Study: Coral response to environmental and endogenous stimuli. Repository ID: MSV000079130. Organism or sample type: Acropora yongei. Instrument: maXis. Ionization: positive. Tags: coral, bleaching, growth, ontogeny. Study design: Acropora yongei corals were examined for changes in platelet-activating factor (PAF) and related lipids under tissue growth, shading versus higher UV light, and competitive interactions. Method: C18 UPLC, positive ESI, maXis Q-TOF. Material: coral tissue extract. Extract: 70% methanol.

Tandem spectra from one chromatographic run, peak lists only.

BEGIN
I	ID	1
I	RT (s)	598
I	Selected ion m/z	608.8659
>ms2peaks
123.1184|12
129.9864|10
135.0047|12
192.1063|12
200.9510|100
226.9489|25
228.9541|11
252.8737|11
268.9333|11
270.9749|21
305.2086|11
548.4355|13
554.9047|12
606.4070|18
END

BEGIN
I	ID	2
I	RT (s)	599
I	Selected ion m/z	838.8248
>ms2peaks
158.9629|8
211.0895|8
226.9527|73
245.1205|8
294.9379|31
362.9253|85
363.9291|10
430.9122|100
431.9315|12
498.9041|26
500.8891|9
716.0024|9
770.8356|9
835.6578|8
END

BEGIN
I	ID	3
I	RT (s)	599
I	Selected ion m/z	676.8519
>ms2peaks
135.0018|16
174.9321|15
195.2025|15
197.9649|15
200.9523|100
202.9917|16
226.9496|45
242.9443|19
336.9273|35
362.9333|21
404.9179|19
446.9144|18
472.9201|16
631.8823|16
END

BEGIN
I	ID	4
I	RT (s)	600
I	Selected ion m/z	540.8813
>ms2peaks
129.9850|26
134.9995|16
151.1502|11
181.0813|11
198.9489|16
200.9507|100
226.9500|14
243.9505|10
253.1017|15
269.1177|12
270.9753|17
336.9181|15
441.2133|12
498.2825|13
END

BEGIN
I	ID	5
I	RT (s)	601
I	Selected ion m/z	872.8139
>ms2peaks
158.9621|17
226.9515|100
228.9481|20
362.9256|39
365.1648|18
379.9163|19
393.9123|17
430.9121|35
566.9059|28
579.4686|17
600.8318|29
634.8519|19
708.8260|19
737.8506|19
END

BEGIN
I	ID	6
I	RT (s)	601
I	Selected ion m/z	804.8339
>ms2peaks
158.9656|20
226.9495|100
251.1203|16
287.1744|17
336.9217|21
362.9228|32
387.2105|18
395.8778|19
430.9144|56
530.8726|17
532.8553|25
533.8849|21
567.8929|20
598.8480|18
END

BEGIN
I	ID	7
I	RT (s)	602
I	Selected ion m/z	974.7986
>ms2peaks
158.9625|45
226.9521|97
362.9272|100
430.9169|86
431.1023|19
431.9314|20
498.9006|19
499.9019|18
501.0283|18
566.8900|72
567.8888|29
635.8857|25
702.8621|29
770.8510|33
END

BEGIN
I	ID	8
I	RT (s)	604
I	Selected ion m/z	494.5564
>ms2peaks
158.9626|58
205.0814|64
226.9545|100
242.2874|78
300.9164|52
353.1756|63
357.1324|53
360.0153|65
363.2814|56
456.2509|47
478.4710|60
492.2881|52
492.5478|58
492.7720|65
END

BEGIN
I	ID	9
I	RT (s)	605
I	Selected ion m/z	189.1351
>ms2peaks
93.0738|11
108.9111|9
119.0670|11
128.9627|14
134.0977|100
135.0975|13
149.1186|51
158.0810|14
160.1122|7
172.1033|12
173.1105|13
174.1156|12
176.1263|15
187.1323|13
END

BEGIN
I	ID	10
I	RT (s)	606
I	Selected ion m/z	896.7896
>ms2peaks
226.9508|100
314.3855|14
336.9229|17
362.9242|16
405.2815|14
418.8793|14
430.9130|28
448.4014|15
449.4043|14
469.3504|13
498.9236|18
511.8964|14
540.8947|16
558.8773|15
END

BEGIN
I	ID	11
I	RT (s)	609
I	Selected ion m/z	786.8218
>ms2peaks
95.0874|17
158.9669|16
158.9988|14
226.9518|100
265.9676|16
311.9321|27
327.1068|18
362.9354|38
378.9168|25
394.3047|17
430.9129|19
582.8721|15
666.8224|14
727.4440|18
END

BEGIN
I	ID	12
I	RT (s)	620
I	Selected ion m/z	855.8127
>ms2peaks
226.9507|100
243.9416|26
294.9367|29
336.9238|28
362.9228|37
378.9171|25
401.9363|29
430.9619|23
446.8800|38
446.9114|34
447.9060|29
472.9026|31
514.8903|29
800.8843|24
END

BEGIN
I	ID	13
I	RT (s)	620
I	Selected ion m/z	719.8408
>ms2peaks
177.1664|19
200.9498|18
226.9532|100
242.9344|17
270.9727|18
310.9259|20
311.9205|22
352.8993|19
362.9258|17
409.2025|17
420.8911|18
494.5578|37
605.8879|20
717.6048|18
END

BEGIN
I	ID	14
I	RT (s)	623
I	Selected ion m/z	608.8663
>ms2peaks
130.9890|14
158.9610|14
200.9541|100
226.9472|47
227.9467|16
265.9580|29
268.9471|19
270.9772|22
336.9270|71
337.0938|15
401.9438|16
404.9149|25
451.3331|14
498.9096|25
END

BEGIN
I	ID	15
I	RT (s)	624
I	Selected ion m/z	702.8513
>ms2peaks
158.9631|32
200.9502|6
226.9510|100
227.9512|8
294.9401|20
315.9021|5
326.1749|5
341.2136|6
362.9265|33
427.8812|5
430.9108|18
498.9071|7
627.9178|5
699.6279|5
END

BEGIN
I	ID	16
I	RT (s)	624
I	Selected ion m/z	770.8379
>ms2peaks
158.9631|18
226.9514|100
227.9542|9
294.9403|13
333.9425|7
362.9277|62
363.9250|13
430.9109|45
430.9866|8
495.5774|8
498.8993|16
530.8464|8
702.8900|7
768.6013|8
END

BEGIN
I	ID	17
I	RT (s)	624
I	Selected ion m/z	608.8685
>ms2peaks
129.9821|17
135.0009|19
200.9526|58
226.9499|77
265.9606|59
267.9606|18
270.9778|37
336.9273|100
401.9379|30
404.9124|30
406.9150|25
413.2746|26
447.9155|22
472.9268|17
END

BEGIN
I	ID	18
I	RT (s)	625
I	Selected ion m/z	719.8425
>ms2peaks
158.9639|49
174.9509|19
200.9455|33
226.9512|100
243.9406|50
303.1926|18
362.9269|37
378.9203|28
380.9438|22
430.9149|29
444.9552|19
469.9228|21
541.8989|23
587.5559|20
END

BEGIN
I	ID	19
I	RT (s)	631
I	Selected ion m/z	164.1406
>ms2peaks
106.0692|12
108.0799|9
120.0815|25
121.0923|9
134.0957|51
134.1162|7
135.1039|100
136.1085|12
137.1151|6
146.0927|7
147.1018|8
148.1100|22
149.1200|13
164.1438|19
END

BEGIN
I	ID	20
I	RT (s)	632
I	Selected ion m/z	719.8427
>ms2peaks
135.0744|34
158.9694|33
226.9512|97
239.1251|33
401.9331|32
428.2050|32
430.9083|49
447.9045|100
494.5793|30
514.8740|42
518.9808|30
608.8580|30
635.4484|30
648.5609|52
END

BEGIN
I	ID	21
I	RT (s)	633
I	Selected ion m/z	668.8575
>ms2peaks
187.0914|16
216.9147|15
226.9530|100
265.9574|17
294.9348|18
327.0082|17
362.9313|28
394.8840|14
466.2297|18
498.9048|23
536.7669|14
583.8646|15
588.9103|15
634.8567|14
END

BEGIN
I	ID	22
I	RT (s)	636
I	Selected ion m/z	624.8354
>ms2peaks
135.0006|16
158.9638|18
200.9522|31
216.9227|62
218.9195|21
226.9544|100
265.9612|41
281.1395|22
324.1576|17
341.0110|19
348.2856|24
349.1552|20
362.9205|30
378.3646|20
END

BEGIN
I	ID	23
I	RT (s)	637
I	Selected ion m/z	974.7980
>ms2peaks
158.9603|26
226.9511|94
235.1299|15
362.9228|28
430.9165|70
477.3101|16
498.8986|100
560.1646|15
566.8889|50
568.8974|18
586.4617|18
634.8867|25
702.8757|21
838.5333|16
END

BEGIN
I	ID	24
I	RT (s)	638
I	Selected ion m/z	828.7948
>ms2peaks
129.9845|20
158.9618|41
216.9256|29
226.9497|100
302.2198|17
336.9232|21
352.8955|20
362.9247|21
393.2878|20
417.9324|20
420.8885|38
469.9276|17
488.8652|17
608.8875|17
END

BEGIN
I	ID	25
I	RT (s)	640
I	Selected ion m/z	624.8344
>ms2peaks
148.9394|14
158.9675|18
159.9686|14
200.9538|23
216.9220|38
226.9495|100
265.9660|17
305.1534|13
326.9046|11
336.9250|12
393.3031|16
402.3230|11
558.4685|13
585.8584|12
END

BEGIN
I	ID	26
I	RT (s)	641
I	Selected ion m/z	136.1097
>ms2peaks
86.9423|5
91.0568|5
92.0476|8
93.0625|5
103.0514|4
106.0646|33
108.0772|5
109.0858|5
120.0810|79
121.0887|100
122.0935|12
132.0799|6
134.0965|18
136.1128|39
END

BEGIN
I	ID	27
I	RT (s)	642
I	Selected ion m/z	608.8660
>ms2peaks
90.9777|13
129.9919|25
150.1268|13
158.9621|30
197.9677|14
200.9522|100
226.9489|41
243.9410|18
255.9337|16
265.9603|23
266.9673|14
336.9251|20
356.8876|14
430.9031|17
END

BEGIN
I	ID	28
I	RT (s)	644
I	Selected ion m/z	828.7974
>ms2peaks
174.9458|17
226.9508|100
249.1587|17
267.9657|15
270.9805|23
362.9293|31
422.8960|16
447.9216|18
492.3327|15
498.8961|15
556.8626|17
558.9044|15
691.6563|15
694.7996|15
END

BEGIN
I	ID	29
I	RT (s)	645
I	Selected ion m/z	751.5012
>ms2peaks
221.1113|41
226.9480|18
243.9327|15
245.1130|53
337.0968|15
349.1961|82
350.2021|31
352.8944|21
371.2270|18
393.3056|23
403.2803|100
404.2855|49
420.8898|18
709.3673|18
END

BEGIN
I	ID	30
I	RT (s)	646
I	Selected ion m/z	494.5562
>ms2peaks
107.9642|76
135.0053|80
146.9954|62
202.9976|53
205.0442|57
245.1207|74
270.3053|58
270.3289|60
270.3378|78
271.3262|100
357.1397|57
377.1655|60
381.3007|70
430.6885|70
END

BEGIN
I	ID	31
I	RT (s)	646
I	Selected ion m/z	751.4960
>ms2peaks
212.9675|17
226.9520|41
245.1129|57
299.1410|20
342.8731|20
349.1963|100
350.2036|31
393.3066|17
403.2768|36
404.2833|40
415.4453|17
437.1792|20
620.3497|17
685.5488|18
END

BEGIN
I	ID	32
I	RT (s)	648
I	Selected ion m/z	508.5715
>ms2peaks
127.1140|11
129.9886|9
135.0052|9
155.0680|10
184.8851|9
226.9529|9
256.2936|11
270.3009|11
276.1331|11
371.1637|9
394.2876|9
395.2406|8
407.7817|9
508.5777|100
END

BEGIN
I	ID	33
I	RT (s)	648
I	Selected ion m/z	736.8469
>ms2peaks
135.0028|18
158.9631|16
226.9514|100
242.9270|16
243.9379|18
265.9635|20
363.9299|17
365.1382|17
430.9109|31
531.8710|18
560.8885|16
589.4277|17
603.9971|16
733.4623|20
END

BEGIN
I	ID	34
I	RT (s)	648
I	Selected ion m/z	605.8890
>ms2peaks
129.9885|18
158.9658|52
197.9799|13
200.8566|15
200.9513|95
218.9332|14
226.9496|53
265.9600|100
266.9625|29
287.0193|13
336.9201|19
362.9359|14
365.3550|17
603.4093|16
END

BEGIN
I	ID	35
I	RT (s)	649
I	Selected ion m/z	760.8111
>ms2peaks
200.9522|18
216.9193|27
226.9510|100
230.0846|14
294.9371|17
352.9053|13
362.9255|31
404.9110|16
416.9064|14
420.8873|29
437.2175|16
495.5663|14
556.8375|13
657.6273|17
END

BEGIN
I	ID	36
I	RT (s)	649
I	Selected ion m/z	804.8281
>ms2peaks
158.9626|42
172.0877|19
226.9546|100
272.0967|17
294.9424|40
362.9251|46
430.9120|43
431.9214|20
465.2245|17
498.8851|17
530.8663|28
634.8845|17
709.8328|18
725.5015|22
END

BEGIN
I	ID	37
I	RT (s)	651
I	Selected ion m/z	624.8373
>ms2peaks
107.9640|16
158.9594|25
175.0371|15
200.9522|21
216.9217|21
218.9192|21
226.9503|100
228.9568|15
259.1206|14
284.9054|19
362.9138|14
413.2649|15
542.8654|14
584.3982|16
END

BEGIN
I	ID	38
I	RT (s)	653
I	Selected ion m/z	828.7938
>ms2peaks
135.0075|22
200.9483|22
216.9217|23
226.9500|100
336.9255|24
352.8899|24
362.9242|64
375.9411|23
394.2997|27
420.8887|40
422.8748|36
430.9113|46
498.9031|22
514.8957|21
END

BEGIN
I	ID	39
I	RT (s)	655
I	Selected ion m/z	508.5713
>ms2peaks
158.9627|63
181.0835|57
200.9548|100
216.9788|68
226.9530|76
236.9846|65
251.1607|63
350.1700|51
351.2172|56
371.1690|54
373.1400|67
391.1985|64
447.2396|55
505.4590|56
END

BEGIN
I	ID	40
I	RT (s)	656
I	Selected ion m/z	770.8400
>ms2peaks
135.0116|4
158.9644|14
226.9499|100
227.9484|7
255.9360|4
294.9369|15
297.0301|3
362.9246|40
428.9662|4
430.9134|26
509.2734|4
559.5113|3
711.5887|3
767.7254|3
END

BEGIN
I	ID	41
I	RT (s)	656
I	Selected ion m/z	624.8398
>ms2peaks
132.9637|17
135.0024|19
145.0229|18
146.9828|23
150.1287|19
158.9631|27
200.9493|68
216.9226|44
226.9491|100
235.1132|20
249.1492|20
285.0997|18
318.0510|19
352.8957|21
END

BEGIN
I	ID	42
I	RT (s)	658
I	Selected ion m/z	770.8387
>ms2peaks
158.9617|18
226.9499|100
227.9552|7
243.9410|5
251.1263|6
291.1129|5
294.9371|45
295.9356|6
302.1804|6
311.0244|7
362.9232|60
430.9120|51
498.9059|5
508.5984|5
END

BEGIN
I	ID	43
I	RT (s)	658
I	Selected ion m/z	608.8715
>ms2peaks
129.9871|28
135.0055|29
158.9620|40
200.9525|100
226.9496|49
235.1288|15
240.9596|15
243.9447|15
249.0585|14
265.9574|33
275.1877|12
283.2316|12
336.9232|21
583.6863|14
END

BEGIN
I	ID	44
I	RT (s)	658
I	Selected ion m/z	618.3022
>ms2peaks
90.9775|16
226.9474|30
235.1258|15
249.1539|23
309.1285|14
312.3186|19
315.0510|21
316.0571|15
333.0660|52
340.3600|14
521.2219|100
522.2260|36
523.2219|56
615.5247|15
END

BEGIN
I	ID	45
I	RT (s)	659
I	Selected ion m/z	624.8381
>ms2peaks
158.9669|36
200.9520|17
216.9183|60
218.9210|27
219.9711|17
226.9513|100
282.9945|16
309.1118|17
340.3645|16
352.8987|25
392.9455|16
424.8560|18
473.9065|18
622.6170|17
END

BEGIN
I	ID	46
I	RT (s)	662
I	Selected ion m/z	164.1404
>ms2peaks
91.0559|9
107.0796|8
118.0644|8
120.0786|24
121.0865|20
131.0777|10
134.0965|63
135.1031|100
136.0756|8
136.1081|11
148.1107|20
149.1183|13
149.1628|8
150.1218|8
END

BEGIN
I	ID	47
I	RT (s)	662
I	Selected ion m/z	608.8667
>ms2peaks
135.0017|28
149.0267|13
161.0172|15
200.9538|100
226.9529|30
240.0341|11
265.9628|21
270.9738|26
280.1425|13
327.1597|11
336.9287|41
339.0255|16
385.2708|22
502.8820|12
END

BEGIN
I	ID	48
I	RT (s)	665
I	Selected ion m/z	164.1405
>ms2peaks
91.0557|6
105.0684|9
106.0683|9
108.0802|11
118.0650|7
120.0818|16
121.0867|7
134.0962|39
135.1039|100
136.1082|22
148.1125|14
149.1193|12
149.1436|7
150.1295|7
END

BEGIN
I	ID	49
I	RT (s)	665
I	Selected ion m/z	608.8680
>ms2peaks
130.9868|15
135.0026|30
158.9601|15
200.9516|100
226.9537|17
265.9643|36
268.9550|26
270.9785|20
336.9289|20
337.9313|15
375.1549|14
438.1970|16
564.3167|13
571.3875|16
END

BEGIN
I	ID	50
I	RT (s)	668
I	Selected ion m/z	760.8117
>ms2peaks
158.9639|28
195.1049|17
216.9229|30
218.9230|15
226.9526|100
310.9262|16
345.2006|30
355.2310|21
362.9253|17
393.2958|37
422.9335|17
430.9090|39
472.8923|23
489.1725|20
END

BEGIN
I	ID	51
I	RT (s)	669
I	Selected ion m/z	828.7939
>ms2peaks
154.0535|24
191.0621|18
216.9227|22
221.1176|20
226.9518|100
270.9742|25
294.9418|34
308.1429|22
352.8970|83
362.9291|27
420.8843|38
422.8797|25
488.8736|19
556.8939|20
END

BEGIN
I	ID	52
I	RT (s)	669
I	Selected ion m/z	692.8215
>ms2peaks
135.0041|19
199.9550|22
216.9272|48
218.9190|40
226.9516|100
265.9609|41
268.9707|21
285.1509|18
294.9478|19
352.9041|43
362.9234|24
435.2721|25
648.5490|24
689.7280|33
END

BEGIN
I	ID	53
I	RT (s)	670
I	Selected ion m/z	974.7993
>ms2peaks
158.9628|20
226.9519|76
294.9382|42
299.0063|18
362.9262|39
401.9470|15
430.9144|100
498.9034|100
499.9006|38
547.5544|17
562.4209|16
566.8884|52
634.8788|50
702.8490|22
END

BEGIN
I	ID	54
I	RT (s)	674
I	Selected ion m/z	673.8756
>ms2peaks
123.0410|21
158.9604|52
197.9756|18
200.9490|80
226.9510|88
265.9613|100
281.1323|19
310.9087|18
336.9207|45
362.9505|19
393.3207|19
404.9048|17
430.9246|19
435.1721|18
END

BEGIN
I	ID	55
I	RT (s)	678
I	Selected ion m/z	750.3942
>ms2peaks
90.9758|6
226.9522|11
270.9716|9
389.2575|7
393.2982|7
409.1519|5
524.1856|6
530.8728|6
666.8462|5
709.3820|100
710.3801|67
711.3841|57
711.4703|9
712.3943|20
END

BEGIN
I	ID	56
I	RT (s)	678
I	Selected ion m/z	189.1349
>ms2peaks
119.9635|13
134.0957|100
135.0975|16
144.0784|11
147.0943|6
149.1193|56
150.1301|15
159.0889|10
160.1123|15
173.1065|16
173.1259|12
174.1213|14
189.1388|14
END

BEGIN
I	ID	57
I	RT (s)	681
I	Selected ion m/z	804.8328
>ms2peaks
226.9476|100
242.9310|27
249.1554|21
406.9408|20
413.2600|20
430.9142|31
447.9128|20
498.8917|27
540.8971|20
561.1223|20
566.8846|21
600.8622|21
737.5022|22
784.4851|22
END

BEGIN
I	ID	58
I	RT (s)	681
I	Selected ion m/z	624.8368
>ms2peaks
147.0768|17
158.9636|37
200.9500|25
207.9661|17
216.9206|63
217.1135|17
218.9189|38
225.1838|16
226.9500|100
265.9640|20
330.2362|17
570.5047|16
573.0935|17
589.3242|16
END

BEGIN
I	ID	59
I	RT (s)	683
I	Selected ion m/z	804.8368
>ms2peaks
158.9604|42
226.9492|100
294.9365|15
362.9333|41
415.2176|20
423.1588|19
430.9123|23
462.8712|19
468.8978|17
498.9095|21
634.8618|15
671.0972|16
768.5823|22
770.8537|16
END

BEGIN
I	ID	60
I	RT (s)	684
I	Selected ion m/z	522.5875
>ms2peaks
86.1036|11
90.9776|10
135.0051|11
158.9653|10
179.9927|10
200.9524|11
216.9146|11
269.2675|13
316.1982|11
342.2315|11
348.1846|12
385.1997|10
520.5759|11
522.5941|100
END

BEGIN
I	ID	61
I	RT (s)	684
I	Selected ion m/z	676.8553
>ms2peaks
158.9649|28
200.9527|35
226.9482|100
265.9617|37
268.9574|39
336.9262|47
336.9980|26
362.9299|24
393.2977|30
404.9094|25
406.2915|24
469.9240|22
472.9081|30
474.9416|25
END

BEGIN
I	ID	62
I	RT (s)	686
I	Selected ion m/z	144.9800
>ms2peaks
103.9558|100
105.9541|70
121.9672|13
123.9684|16
131.9608|31
133.9585|15
135.1034|17
END

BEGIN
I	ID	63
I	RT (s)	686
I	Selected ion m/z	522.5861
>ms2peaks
189.0869|51
226.9474|58
270.3177|51
270.9722|65
305.1567|100
316.1988|65
320.8838|70
368.2062|69
405.1940|56
465.3199|51
479.3592|82
504.3473|64
516.8486|49
519.8163|51
END

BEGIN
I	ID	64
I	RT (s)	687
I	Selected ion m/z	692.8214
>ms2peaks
158.9647|23
216.9231|64
226.9525|100
228.9513|15
266.9577|15
294.9380|19
336.9321|30
352.9019|19
362.9307|22
385.2747|16
422.8893|17
648.4232|16
689.4857|17
690.4974|19
END

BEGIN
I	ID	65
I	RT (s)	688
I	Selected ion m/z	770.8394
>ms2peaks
82.9097|7
112.9543|7
158.9644|14
226.9521|100
228.9540|7
294.9394|19
362.9261|65
363.9282|13
407.2592|7
430.9145|54
431.9225|7
453.8811|9
498.9059|8
724.8262|7
END

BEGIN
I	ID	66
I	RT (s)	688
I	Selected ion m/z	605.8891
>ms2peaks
129.9886|44
197.9732|18
200.9519|82
226.9528|100
230.0635|17
264.9517|17
265.9618|63
266.7104|17
266.9574|21
336.9179|27
447.9058|16
537.2837|17
602.5010|16
603.4286|15
END

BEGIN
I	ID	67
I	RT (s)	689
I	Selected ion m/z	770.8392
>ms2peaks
158.9641|25
184.0900|7
214.1593|7
226.9511|100
265.9585|8
294.9402|27
295.9389|7
352.9164|7
362.9279|46
364.9232|10
388.9583|10
413.2863|7
430.9141|26
498.8894|7
END

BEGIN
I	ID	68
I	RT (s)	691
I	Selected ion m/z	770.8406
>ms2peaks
158.9650|12
209.1107|7
226.9518|100
227.9539|10
293.1373|7
294.9392|13
362.9252|68
363.2355|7
364.9282|7
393.2924|7
430.9184|38
431.9013|13
431.9447|12
498.9005|15
END

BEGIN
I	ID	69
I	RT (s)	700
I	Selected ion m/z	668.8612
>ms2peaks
90.9738|17
114.9918|21
148.9537|15
158.9625|25
226.9499|100
294.9410|30
362.9249|44
363.9183|16
394.9991|16
430.9180|16
431.9088|17
464.9030|21
465.2086|21
498.9030|28
END

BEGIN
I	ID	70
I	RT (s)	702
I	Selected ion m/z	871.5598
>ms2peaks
158.9606|11
202.9923|14
226.9522|43
315.0221|13
362.9310|23
430.9167|32
431.9872|13
498.9026|21
498.9593|11
533.1510|11
566.9116|11
632.8348|12
687.1613|12
871.5729|100
END

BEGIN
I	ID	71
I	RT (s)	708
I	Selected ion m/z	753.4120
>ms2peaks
129.9880|9
158.9661|17
393.2964|11
430.9092|16
685.4331|100
685.5163|12
685.5814|22
686.4319|50
687.4436|19
709.3701|12
710.3845|13
710.4211|15
711.3757|9
712.3709|12
END

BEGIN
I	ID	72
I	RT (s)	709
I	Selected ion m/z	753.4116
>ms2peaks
135.0009|4
158.9622|7
181.0776|5
226.9474|10
228.9558|4
239.9649|4
311.3707|5
362.9341|6
685.4313|100
685.5479|6
686.4373|39
687.4412|16
709.3840|7
711.3663|5
END

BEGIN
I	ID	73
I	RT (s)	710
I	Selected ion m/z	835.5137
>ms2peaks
158.9637|10
171.0577|5
172.1043|7
173.0770|100
174.0769|8
226.9495|39
243.8650|5
294.9374|8
294.9430|8
294.9922|5
362.9261|18
430.9143|29
498.8982|11
566.9026|6
END

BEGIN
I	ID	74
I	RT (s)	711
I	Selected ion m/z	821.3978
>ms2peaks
106.9489|9
150.1289|8
226.9475|10
300.2046|8
430.9193|17
483.0379|9
547.1533|8
685.4374|100
686.4428|35
687.4431|26
754.4562|8
754.7296|9
777.6672|9
805.1778|9
END

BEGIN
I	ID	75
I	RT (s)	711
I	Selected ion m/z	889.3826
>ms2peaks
158.9620|38
225.1418|14
226.2190|29
226.2544|16
226.9506|100
227.9535|23
228.1202|21
242.9282|14
256.9625|14
472.9091|15
498.9048|14
614.2365|16
685.4337|45
686.4263|27
END

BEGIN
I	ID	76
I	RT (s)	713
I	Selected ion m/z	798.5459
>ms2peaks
90.9741|12
121.0934|12
134.0920|18
136.1131|100
137.1150|18
226.9513|31
256.9542|11
305.1781|12
354.2541|12
362.9178|18
430.9100|11
498.9103|17
528.9957|12
685.4583|15
END

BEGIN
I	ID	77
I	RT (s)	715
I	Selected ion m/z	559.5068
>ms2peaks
145.9669|14
158.9638|100
200.9555|17
216.9245|35
218.9227|30
226.9520|57
228.9874|13
230.9369|18
248.1146|17
249.1502|14
266.9577|14
284.9060|15
295.1820|18
381.3045|18
END

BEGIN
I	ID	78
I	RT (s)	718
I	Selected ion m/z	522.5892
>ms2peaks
126.8938|7
140.9537|6
158.9625|6
184.9737|8
226.9496|17
249.1554|6
270.3031|8
303.2670|8
306.2514|8
357.2434|7
387.2365|7
391.2138|8
394.8871|7
522.5957|100
END

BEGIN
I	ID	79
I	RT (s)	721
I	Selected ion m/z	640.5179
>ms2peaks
158.9662|14
161.1405|16
161.8107|25
190.0892|21
226.9522|39
273.1427|21
306.1716|14
362.9424|18
385.2706|100
385.3515|17
386.2664|31
387.2682|16
393.2956|15
638.4274|14
END

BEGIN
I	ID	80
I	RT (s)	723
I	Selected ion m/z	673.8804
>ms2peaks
90.9773|16
129.9825|33
158.9633|36
197.9864|16
200.9515|23
226.9517|100
252.8790|21
265.8845|19
265.9637|59
267.0540|17
336.9276|25
379.9243|17
461.1799|16
583.5165|16
END

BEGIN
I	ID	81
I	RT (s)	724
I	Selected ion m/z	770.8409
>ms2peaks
74.8819|7
158.9648|19
226.9511|100
242.9248|7
294.9386|27
301.2097|7
338.9816|6
362.9257|71
363.9272|11
430.9116|25
431.9229|7
498.9051|7
566.8788|8
702.8729|8
END

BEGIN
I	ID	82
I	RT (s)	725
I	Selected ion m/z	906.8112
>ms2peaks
158.9610|42
226.9522|72
245.1362|18
294.9405|38
325.1652|23
362.9273|100
430.9149|91
498.9012|53
559.5136|20
566.8857|38
634.8768|28
702.8719|21
838.8256|20
862.6005|29
END

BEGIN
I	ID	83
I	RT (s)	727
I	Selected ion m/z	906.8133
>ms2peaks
53.0648|10
90.9770|15
158.9653|20
226.9506|54
294.9390|16
362.9303|40
363.9320|13
430.9142|100
498.9004|33
566.8970|12
634.8748|13
702.8484|13
838.7271|10
892.0783|11
END

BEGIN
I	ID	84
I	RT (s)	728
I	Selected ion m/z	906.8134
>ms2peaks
226.9520|100
294.9347|23
298.0233|14
353.1978|17
362.9268|79
363.9218|17
405.7028|16
430.9147|92
431.9271|26
432.9630|13
498.9018|85
566.8964|47
634.8629|14
647.5769|16
END

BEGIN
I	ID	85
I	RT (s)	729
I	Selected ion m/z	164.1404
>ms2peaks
106.0659|10
117.0667|11
120.0832|28
132.0820|9
134.0959|73
135.1037|100
136.1074|37
137.9459|8
146.0962|11
147.0965|11
148.1135|17
149.1176|29
150.1229|10
164.1381|8
END

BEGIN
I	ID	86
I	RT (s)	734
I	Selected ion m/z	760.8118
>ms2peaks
158.9654|15
216.9248|24
226.9492|100
295.9409|16
337.9301|16
352.8898|29
352.9030|25
373.2287|17
399.3137|19
420.9017|25
422.8737|17
430.9196|22
690.5742|16
728.8225|15
END

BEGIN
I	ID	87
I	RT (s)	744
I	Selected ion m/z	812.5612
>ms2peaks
134.0905|10
150.1275|100
151.1333|12
158.9609|21
226.9500|19
227.9516|12
265.9596|28
378.9011|10
401.9288|15
404.9106|15
446.8730|11
469.9247|14
546.8406|9
795.7623|11
END

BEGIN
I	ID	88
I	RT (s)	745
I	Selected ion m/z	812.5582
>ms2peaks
150.1274|100
151.1310|13
216.9147|10
226.9497|16
243.9470|11
265.9641|16
336.9238|12
362.9470|11
394.2992|9
464.5168|12
476.1786|10
535.4722|11
543.1302|11
719.8517|10
END

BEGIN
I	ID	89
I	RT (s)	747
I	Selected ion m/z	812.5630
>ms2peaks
150.1290|100
151.1295|18
158.9658|27
184.1000|16
226.9524|44
261.1100|17
268.9633|31
270.9802|23
294.9348|16
430.9222|55
469.9362|47
513.9926|15
540.9390|20
797.4235|18
END

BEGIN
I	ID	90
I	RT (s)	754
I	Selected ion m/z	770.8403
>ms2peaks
90.9762|17
158.9622|14
208.9861|11
226.9508|100
242.9216|7
294.9371|23
299.0294|7
362.9235|65
363.0027|8
430.7609|8
430.9112|31
432.9113|11
498.9057|22
566.8965|13
END

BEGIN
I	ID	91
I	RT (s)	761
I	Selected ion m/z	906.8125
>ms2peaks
158.9687|24
226.9515|100
256.9695|23
362.9213|57
363.9179|34
430.9081|83
498.8975|31
566.8867|94
624.4874|23
634.8731|83
659.3150|30
702.8625|36
770.8426|60
771.8487|29
END
